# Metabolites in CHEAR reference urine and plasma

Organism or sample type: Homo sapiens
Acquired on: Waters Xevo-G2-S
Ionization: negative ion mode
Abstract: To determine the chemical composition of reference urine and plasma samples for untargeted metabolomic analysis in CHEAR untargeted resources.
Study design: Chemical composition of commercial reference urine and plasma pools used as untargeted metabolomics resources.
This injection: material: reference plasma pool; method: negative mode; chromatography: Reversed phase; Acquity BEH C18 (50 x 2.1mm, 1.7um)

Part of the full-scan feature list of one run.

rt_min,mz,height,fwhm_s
0.11,326.987,2.8e3,8
0.12,286.990,2.8e3,7
0.14,693.042,3.5e3,11
0.14,633.018,3.4e3,10
0.14,405.010,3.3e3,8
0.14,685.022,2.9e3,4
0.14,261.004,2.8e3,7
0.14,635.035,2.5e3,6
0.14,431.028,2.3e3,6
0.16,651.021,4.0e3,4
0.16,615.029,3.5e3,6
0.16,727.037,3.5e3,11
0.16,555.004,3.1e3,17
0.16,448.987,2.0e3,9
0.17,264.994,6.5e3,13
0.17,383.015,5.2e3,19
0.17,351.003,4.7e3,6
0.17,307.002,4.4e3,7
0.17,269.004,3.3e3,12
0.17,397.022,3.2e3,9
0.17,453.025,2.9e3,9
0.17,551.035,2.7e3,12
0.17,905.037,2.4e3,7
0.17,345.007,2.4e3,8
0.17,412.988,2.1e3,11
0.19,300.996,4.6e3,9
0.19,641.031,3.8e3,14
0.19,413.001,3.8e3,10
0.19,505.031,3.2e3,13
0.19,703.037,2.9e3,7
0.19,273.021,2.7e3,8
0.19,577.026,2.7e3,11
0.19,245.007,2.6e3,8
0.19,206.991,2.6e3,13
0.19,355.033,2.0e3,8
0.21,619.030,5.0e3,7
0.21,517.033,3.7e3,9
0.21,715.035,3.5e3,7
0.21,799.059,3.2e3,8
0.21,675.050,3.2e3,10
